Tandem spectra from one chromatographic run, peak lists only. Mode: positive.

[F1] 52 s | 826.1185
146.0590 3
188.0700 42
189.0730 4
205.0964 9
622.0285 100
623.0321 17

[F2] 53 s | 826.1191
146.0592 4
188.0695 46
189.0734 5
205.0968 9
206.1019 2
622.0283 100
623.0331 15
624.0340 3

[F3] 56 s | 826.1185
146.0591 11
188.0695 46
189.0715 4
203.0509 20
205.0980 9
206.1023 4
249.0497 4
540.0138 7
621.9131 5
622.0298 100
623.0357 7
624.0342 4
644.0136 12
645.0103 4

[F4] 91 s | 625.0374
331.9545 2
393.9701 4
413.9769 4
415.9702 2
455.9873 3
475.9940 5
477.9882 6
540.0074 17
541.0071 4
558.0167 6
622.0283 100
623.0314 33

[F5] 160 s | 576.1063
122.0628 4
136.0379 3
137.9853 2
138.0537 100
139.0600 10
140.0650 2
152.0703 10
153.0777 13
154.0484 3
165.0198 3
170.0836 14
200.0366 89
201.0400 9
202.0359 3
210.9994 9

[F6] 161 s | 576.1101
107.0711 5
122.0532 5
123.0656 3
136.0384 3
138.0531 100
139.0556 8
152.0685 9
153.0768 17
154.0472 7
167.0091 2
168.0658 3
170.0774 6
188.0571 3
199.9941 3
200.0358 86
201.0413 15
202.0315 5
202.9976 3
210.9924 6
231.0031 10
340.9402 3
382.0599 3

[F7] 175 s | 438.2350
96.0581 49
205.0960 53
209.1325 43
235.1599 100
237.1405 47
244.0517 44
253.0228 53
253.0428 63
261.0817 51
269.0188 60
271.0685 80
283.1056 53

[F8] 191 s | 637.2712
128.0692 4
130.0867 15
147.1133 12
189.1249 4
225.1222 20
226.1158 4
255.1102 16
269.1292 4
270.0878 3
278.1250 4
283.0669 5
283.1067 68
284.1098 14
287.1233 18
288.1187 4
297.1266 4
305.1365 9
323.1431 100
324.1487 13
587.2119 7
588.2440 5
605.2460 9

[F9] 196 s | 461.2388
84.0824 4
130.0844 16
147.1111 8
205.0971 17
206.1062 4
212.1069 3
227.1179 5
238.0780 4
240.0867 7
241.0937 3
242.0995 2
254.1052 2
255.1125 82
256.1110 9
257.1258 3
266.0808 9
268.0832 8
283.1079 100
284.1100 20
429.2145 5
430.2141 3
444.1702 2

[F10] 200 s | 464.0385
92.0491 29
122.0603 26
138.0552 23
140.0706 12
152.0715 64
153.0746 17
162.0525 8
170.0802 9
184.0412 100
185.0429 13
201.0430 9
203.0817 8
255.1141 25
273.1249 9
283.1082 17
285.0975 9
291.1438 12
299.1409 8
325.1247 10
351.1078 21
384.0826 39
385.0819 18

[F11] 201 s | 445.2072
140.0693 4
191.1116 5
211.1207 5
212.1312 6
225.1012 6
227.1167 13
228.1098 4
247.1109 5
257.1272 5
269.1341 7
271.0584 56
271.1439 25
272.0564 10
284.1216 6
297.1297 5
299.1370 100
300.1390 29
301.1429 4
302.1966 5
331.2159 10

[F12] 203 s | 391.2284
92.0468 8
122.0622 6
134.0614 5
149.0251 15
164.0697 6
188.0645 6
203.1184 7
226.0789 5
229.0978 11
230.0997 7
241.0978 6
287.0989 7
299.1034 7
357.0816 5
391.2276 100

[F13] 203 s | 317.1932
162.0550 8
197.0729 8
198.0792 11
200.1047 9
210.0882 7
211.0883 5
212.0940 15
213.1018 33
214.1047 5
225.0677 8
226.0740 48
227.0787 7
227.1180 20
228.1022 7
229.0965 17
240.0885 23
241.0968 100
242.0989 8
255.1124 29
256.0952 43
283.1061 21
317.1916 10

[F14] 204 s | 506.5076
86.0961 11
120.0825 14
129.0716 10
129.1015 100
130.0544 15
130.1071 23
155.0783 13
170.1183 10
191.0745 11
197.1305 15
199.1083 10
201.0867 12
209.0926 19
213.0849 30
215.1416 33
216.1359 17
226.1165 39
240.1338 26
243.1345 11
244.1325 32
260.1998 15
318.1099 10

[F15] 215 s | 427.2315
154.0561 7
188.0678 12
227.1170 13
238.1232 10
239.1057 7
241.0728 10
241.1343 26
252.1223 9
253.1268 15
255.0910 7
255.1149 7
255.1481 19
266.1051 7
275.0666 8
281.0674 7
281.0931 8
281.1286 100
282.1340 7
284.1162 7
299.1430 8
300.1721 7
339.2227 8

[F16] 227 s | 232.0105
122.0468 5
133.0382 21
134.0467 100
135.0508 9
136.0094 9
145.0277 3
149.0328 73
150.0407 46
151.0422 3
152.0558 3
164.0056 8
165.0121 6
181.0068 5
182.0146 9
184.0423 19
185.0795 4
199.0325 48
200.0384 60
201.0419 7
227.0887 4
227.1174 4
232.0102 37

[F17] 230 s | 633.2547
227.0810 2
227.1199 3
241.0960 10
255.1120 100
256.1149 16
257.1237 4
273.1267 3
283.1064 28
284.1080 6
299.1382 12
300.1435 4
301.1173 77
302.1204 14
303.1226 2

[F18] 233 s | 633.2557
227.1166 4
241.0966 4
255.1119 100
256.1149 16
257.1240 5
283.1062 17
284.1100 3
299.1377 10
301.1173 78
302.1209 14

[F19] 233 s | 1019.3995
323.0990 19
324.1014 3
355.1252 100
356.1285 17

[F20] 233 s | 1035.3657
299.1410 27
301.1171 13
355.1246 11
357.0776 17
371.0995 15
389.1021 42
407.1109 15
613.1956 7
627.2128 6
639.1762 80
640.1792 23
641.1780 8
657.1888 12
671.2023 100
672.2056 37
673.2059 9
689.2099 15
690.2092 7
703.2272 64
704.2314 17
705.2278 8
721.2355 7

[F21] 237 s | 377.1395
136.0749 61
162.0753 53
163.0854 41
177.1025 39
187.0887 25
188.0730 33
189.0972 29
190.0872 24
205.0958 100
206.1007 30
227.1215 14
232.1058 22
233.1079 30
243.1122 14
255.1136 27
269.1225 23
283.1036 21
299.1042 24
315.1309 26
323.1237 14
341.1168 22
359.1421 25

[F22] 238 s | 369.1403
92.0475 34
93.0534 3
122.0591 23
123.0627 5
137.0469 9
138.0543 11
139.0506 3
140.0692 10
152.0691 40
153.0721 5
154.0336 5
170.0844 2
184.0416 100
185.0461 25
186.0387 6
227.1152 3
284.1169 2
293.0965 2
320.0813 5
321.0904 2
334.1010 4
335.1049 5

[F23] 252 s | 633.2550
205.0984 12
231.1170 11
241.0934 18
243.1133 12
255.1111 93
256.1152 22
275.0989 12
283.1057 37
284.1114 18
285.1226 22
287.1431 13
299.1385 100
300.1399 17
301.1178 55
309.1225 14
313.1527 26
315.1337 51
316.1248 13
327.1313 15
333.1480 57
334.1461 15
633.2568 80

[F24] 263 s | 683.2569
164.0947 19
188.0703 40
190.0860 36
205.0980 23
229.0998 17
231.1132 22
233.0907 20
299.1359 100
300.1422 35
301.1160 19
315.1028 54
317.1147 33
333.1473 54
337.1132 57
341.1130 19
369.1396 19
429.1656 37
443.1394 22
461.1499 43
511.1952 29
529.2079 21
649.2516 30

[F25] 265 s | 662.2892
227.1179 3
241.0955 3
255.1119 100
256.1149 18
283.1065 28
284.1098 5
313.1535 2
315.1325 50
316.1355 11

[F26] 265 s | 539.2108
227.1177 5
241.0966 6
255.1120 100
256.1147 17
283.1068 29
284.1106 7
315.1327 49
316.1330 8
353.0776 5
357.0748 3
371.0916 5
372.0990 3
374.0790 3
375.0847 8
385.1061 15
386.1072 3
389.1013 10
403.1163 66
404.1203 14
405.1195 3
407.1118 32
408.1162 7

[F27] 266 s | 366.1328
199.1226 5
210.0898 10
212.0939 8
226.0770 5
227.1170 31
240.0873 10
241.0950 14
255.1120 100
256.1135 17
283.1056 13
315.0674 7
315.1308 6
316.0710 5
317.0790 5
321.0509 9
329.0794 7
333.0716 5
334.0847 7
337.1160 24
347.0909 5
353.0808 6
357.0711 14

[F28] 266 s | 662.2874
227.1160 3
241.0958 4
255.1115 100
256.1144 15
283.1064 25
284.1107 4
313.1534 2
315.1321 45
316.1370 9

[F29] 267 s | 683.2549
172.0747 18
188.0686 33
190.0847 92
191.0834 23
205.0978 37
231.1096 23
233.0906 23
271.1052 27
299.1036 30
315.0954 100
315.1300 30
316.0971 21
317.1118 46
333.1423 89
337.1127 40
369.1410 17
443.1419 27
461.1557 58
511.1950 36
512.1939 17
529.2091 28
546.2089 17

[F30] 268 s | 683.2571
162.0904 16
172.0751 24
188.0694 34
190.0854 80
191.0800 36
205.0972 33
207.1115 21
231.1118 21
233.0902 24
271.1064 25
299.1026 28
299.1349 19
315.0967 98
317.1111 61
333.1425 100
334.1452 20
337.1147 16
443.1403 20
461.1532 54
511.1942 43
529.2075 31
649.2487 26

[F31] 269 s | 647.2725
241.0947 23
243.1092 14
255.1108 100
256.1138 20
283.1045 81
284.1089 20
285.1207 24
289.1157 19
299.0991 28
299.1377 54
301.1137 34
309.1234 20
313.1148 39
313.1516 17
315.1308 79
325.1155 68
326.1209 18
327.1286 22
331.1274 18
333.1416 30
554.2396 14
647.2632 15

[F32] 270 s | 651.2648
190.0855 35
191.1167 19
225.0776 21
255.1119 45
283.1074 27
284.1146 21
285.1200 18
299.1391 100
300.1398 20
301.1172 84
302.1246 37
303.1295 21
317.1155 24
325.1171 32
326.1242 18
327.1330 18
333.1422 21
427.1497 95
428.1512 22
429.1635 22
445.1615 42
651.2646 61

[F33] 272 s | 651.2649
187.0873 24
190.0826 23
255.1120 69
256.1141 17
283.1054 17
284.1100 16
299.1367 100
300.1442 26
301.1174 73
302.1198 25
303.1344 20
315.1364 31
317.1114 21
319.1253 15
325.1202 22
327.1312 15
337.1146 21
409.1398 18
427.1472 79
428.1535 26
445.1627 20
651.2621 50

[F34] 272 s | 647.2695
203.0803 14
229.0958 11
241.0945 17
243.1121 12
255.1121 100
271.1070 18
283.1053 67
284.1133 14
285.1198 20
299.1027 16
299.1376 39
301.1177 26
313.1190 14
313.1514 46
315.1339 65
316.1343 13
317.1431 15
327.1303 12
333.1451 52
471.3110 28
615.2421 11
647.2675 18

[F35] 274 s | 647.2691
190.0862 16
229.0963 14
231.1104 17
241.0960 26
243.1121 15
255.1114 100
256.1143 15
283.1055 74
285.1213 25
289.1187 14
299.1369 43
301.1158 30
313.1265 17
313.1522 54
314.1572 13
315.1336 97
316.1363 14
317.1469 22
327.1329 13
333.1447 51
615.2403 16
647.2740 55

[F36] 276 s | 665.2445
187.0848 15
188.0700 47
189.0709 8
190.0842 9
205.0964 42
207.1123 8
215.0824 8
232.0862 17
233.0914 44
269.0912 7
291.0981 15
299.1388 7
301.1161 7
315.0967 85
315.1321 100
316.0995 19
316.1370 17
317.1118 8
333.1075 17
341.1127 8
443.1437 23
511.1917 9

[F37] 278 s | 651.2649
190.0839 32
191.1173 20
205.0956 21
255.1109 42
283.1088 29
284.1146 19
285.1211 15
299.1376 100
300.1396 28
301.1174 86
302.1247 34
303.1297 15
315.1301 15
317.1135 23
319.1255 15
327.1328 15
333.1456 19
427.1479 92
428.1494 23
429.1630 25
445.1583 38
651.2635 54

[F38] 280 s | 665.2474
187.0859 20
188.0695 63
190.0875 15
205.0964 36
233.0903 35
255.1130 13
297.0933 12
299.1384 16
313.1514 17
315.0971 58
315.1315 100
316.0959 14
316.1366 15
333.1099 15
339.1308 16
340.1402 14
441.1643 20
443.1418 23
511.1946 17
528.1940 14
529.2058 13
631.2360 19

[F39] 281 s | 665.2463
187.0847 15
188.0700 27
205.0974 32
229.0979 9
232.0812 17
233.0902 44
255.1118 8
291.0975 17
299.1388 10
313.1512 10
315.0978 79
315.1320 100
316.1017 15
316.1370 24
333.1064 22
341.1145 9
425.1353 11
443.1414 32
444.1497 9
511.1938 14
528.1970 9
529.2010 12

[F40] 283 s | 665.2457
162.0557 10
187.0846 13
188.0702 43
205.0957 40
215.0799 11
229.0959 10
231.1130 11
232.0843 13
233.0910 39
255.1126 17
269.0928 10
291.0980 19
299.1374 19
315.0981 80
315.1330 100
316.1003 15
316.1378 20
333.1057 13
425.1362 13
443.1447 28
511.1942 23
529.2077 16

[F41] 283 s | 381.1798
84.0798 18
136.0982 17
162.0895 31
163.0877 33
164.0960 21
165.1013 22
188.0692 19
188.0926 25
190.0881 27
191.0803 16
205.0940 19
206.1044 17
207.1113 21
225.1039 16
271.1464 25
281.1269 25
299.1386 100
300.1452 17
325.1226 22
327.1285 19
337.1153 19
351.1305 24

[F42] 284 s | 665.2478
172.0748 19
188.0704 50
205.0959 26
229.0957 20
233.0911 40
255.1129 31
269.0898 15
283.1071 14
284.1140 16
313.1538 39
315.0982 76
315.1327 100
316.1383 25
333.1098 16
339.1332 33
340.1384 24
425.1339 19
441.1639 26
443.1436 54
511.1967 50
528.1997 21
529.2064 34

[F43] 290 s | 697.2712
115.0386 24
172.0761 22
188.0728 46
190.0847 75
191.0840 41
205.0957 59
233.0927 28
299.1034 28
315.1015 34
315.1324 39
317.1128 38
329.1125 100
331.1257 29
333.1421 91
457.1594 33
475.1703 39
476.1719 22
511.1966 28
529.2095 26
560.2216 24
663.2637 79
664.2694 31

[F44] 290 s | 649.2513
188.0702 7
190.0868 3
205.0948 7
207.1129 3
229.0978 3
233.0954 4
255.1114 5
283.1120 5
284.1174 3
299.1379 100
300.1411 23
301.1197 11
302.1196 5
315.0979 7
315.1344 8
317.1147 3
327.1295 3
427.1486 15
445.1617 9
472.2997 4
513.2125 3
649.2518 3

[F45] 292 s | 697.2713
115.0386 18
172.0745 20
188.0701 18
190.0865 50
191.0831 36
205.0986 40
216.1038 18
233.0895 22
299.1030 18
315.0949 17
315.1361 21
317.1116 40
329.1138 92
330.1179 27
331.1280 21
333.1454 100
334.1453 25
347.1260 19
475.1721 37
511.1994 36
529.2079 30
663.2670 44

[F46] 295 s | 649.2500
229.0947 5
233.0923 9
255.1132 10
283.1090 7
284.1140 8
285.1224 8
299.1382 100
300.1421 23
301.1191 12
302.1247 6
313.1567 6
315.1015 11
315.1315 6
325.1242 5
381.3154 9
382.3143 5
399.3272 9
400.3279 5
427.1497 11
475.3389 44
513.2177 10
514.2181 7

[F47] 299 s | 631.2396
180.0978 3
227.0804 9
241.0963 12
255.1135 10
269.0911 8
283.1067 14
284.1117 4
299.1377 43
300.1405 6
301.1180 24
302.1192 4
315.1342 8
317.1131 5
327.1367 3
345.1436 100
346.1482 19
347.1494 3
381.3146 8
382.3203 3
399.3243 4
427.1456 3
443.1451 6

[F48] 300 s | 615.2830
225.1057 8
243.1133 10
255.1189 12
265.1348 10
267.1141 14
271.1347 8
283.1474 7
285.1142 19
297.1228 11
299.1387 100
300.1402 21
301.1324 14
311.1423 17
313.1492 94
314.1564 28
315.1403 9
315.1689 8
327.1427 10
520.2178 8
538.2372 11
596.2715 10
597.2712 11

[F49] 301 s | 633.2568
241.0972 11
255.1133 23
256.1155 4
281.1317 6
283.1079 20
284.1117 9
285.1197 4
299.1390 99
300.1414 18
301.1181 39
302.1238 8
303.1316 4
315.1323 15
317.1122 10
327.1408 100
328.1435 22
345.1450 15
425.1361 6
427.1481 6
429.1643 5
443.1407 5
633.2565 19

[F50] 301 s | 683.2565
188.0721 23
190.0835 23
197.0815 35
205.0972 24
207.1094 23
231.1113 27
233.0910 22
299.1018 26
299.1371 62
315.0978 100
316.1067 18
317.1139 46
318.1152 20
327.1412 78
333.1437 40
337.1501 33
359.1246 18
429.1687 18
511.1981 35
529.2066 29
546.2133 19
547.2135 17

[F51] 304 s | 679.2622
115.0374 18
162.0567 4
188.0706 24
205.0964 13
215.0811 4
232.0850 4
233.0912 28
241.0957 5
269.0913 8
297.0847 10
299.1382 8
305.1125 9
315.1339 58
316.1351 9
329.1132 100
330.1164 17
331.1215 4
341.1131 4
347.1237 7
425.1312 4
457.1626 9
645.2603 4

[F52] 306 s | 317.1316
149.0743 17
163.0885 28
188.0908 25
191.0817 41
197.1061 18
211.0898 16
211.1235 26
212.1301 42
224.0981 18
225.1018 52
227.1171 26
229.0971 15
239.1154 23
240.1241 18
241.1027 15
243.1083 15
271.1062 26
271.1404 33
272.1484 15
284.1125 31
299.1390 100
300.1394 18

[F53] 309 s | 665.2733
188.0702 56
190.0854 29
205.0967 21
233.0908 27
255.1122 27
283.1070 19
284.1162 20
291.0978 14
299.1388 76
300.1403 18
301.1178 35
313.1538 54
315.0976 60
315.1329 100
316.1047 14
316.1384 21
331.1306 14
441.1659 50
442.1703 15
459.1757 20
529.2088 15
665.2811 24

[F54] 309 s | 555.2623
120.0441 9
130.0640 12
132.0788 7
140.0719 11
146.0623 11
159.0910 100
160.0945 14
163.0861 9
169.0716 5
170.0611 6
174.0527 7
185.0950 7
187.0868 19
188.0713 16
203.1042 24
209.0914 7
217.0791 10
230.0792 9
231.0985 19
313.2256 29
314.2301 5
331.1228 7

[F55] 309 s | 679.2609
115.0392 22
188.0707 17
190.0861 5
205.0990 14
215.0805 7
229.0964 5
232.0830 6
233.0916 24
255.1111 6
287.1361 5
297.0851 9
299.1355 6
305.1070 7
313.1505 7
315.1342 43
316.1351 9
329.1134 100
330.1166 16
347.1233 10
457.1584 9
529.2078 9
601.2286 5

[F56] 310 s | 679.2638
115.0382 16
187.0860 12
188.0687 13
205.0968 20
232.0836 6
233.0911 27
255.1132 6
297.0833 9
299.1388 11
301.1219 8
305.1122 12
313.1595 6
315.1325 56
316.1052 6
316.1362 13
329.1141 100
330.1174 19
347.1259 6
457.1591 8
458.1912 7
511.1989 6
529.2032 7

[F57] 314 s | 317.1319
135.0905 12
148.0683 11
149.0714 10
163.0869 30
187.0855 14
188.0940 13
189.0984 10
191.0821 19
197.1073 12
211.0885 13
211.1222 17
212.1312 19
225.1005 35
226.1072 13
229.0982 10
239.1163 27
240.1249 26
257.0914 10
271.1054 10
271.1425 34
299.1392 100
300.1432 23

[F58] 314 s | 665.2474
188.0709 25
205.0982 17
229.0959 10
232.0831 11
233.0924 29
255.1116 16
284.1155 9
291.0976 9
299.1389 70
300.1412 15
301.1183 10
313.1535 100
314.1584 22
315.0979 65
315.1338 52
316.1010 9
316.1376 13
333.1084 12
441.1671 28
511.1995 14
529.2111 19
587.2131 9

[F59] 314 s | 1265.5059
299.1385 25
300.1384 5
321.1083 3
338.1422 2
427.1530 4
428.1565 3
429.1688 7
447.1514 7
457.2083 3
465.1595 6
583.2552 20
584.2606 11
585.2617 4
591.2460 6
609.2529 4
633.1438 3
633.2556 100
634.2604 37
635.2650 10
655.2428 2
992.3563 2
1136.4858 2

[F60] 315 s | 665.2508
188.0698 37
205.0971 30
229.0980 12
233.0918 40
255.1113 16
291.0994 13
299.1389 91
300.1415 18
301.1180 16
313.1537 100
314.1583 20
315.0977 94
315.1331 69
316.1000 16
316.1375 19
333.1068 14
441.1671 34
459.1774 19
511.1984 28
528.2015 19
529.2094 28
587.2144 20

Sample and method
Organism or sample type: Homo sapiens
Instrument: maXis
Study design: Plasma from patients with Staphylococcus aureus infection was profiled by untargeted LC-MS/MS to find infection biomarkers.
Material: plasma
Data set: S aureus infection biomarkers
Tags: GNPS, Metabolomics, plasma, human
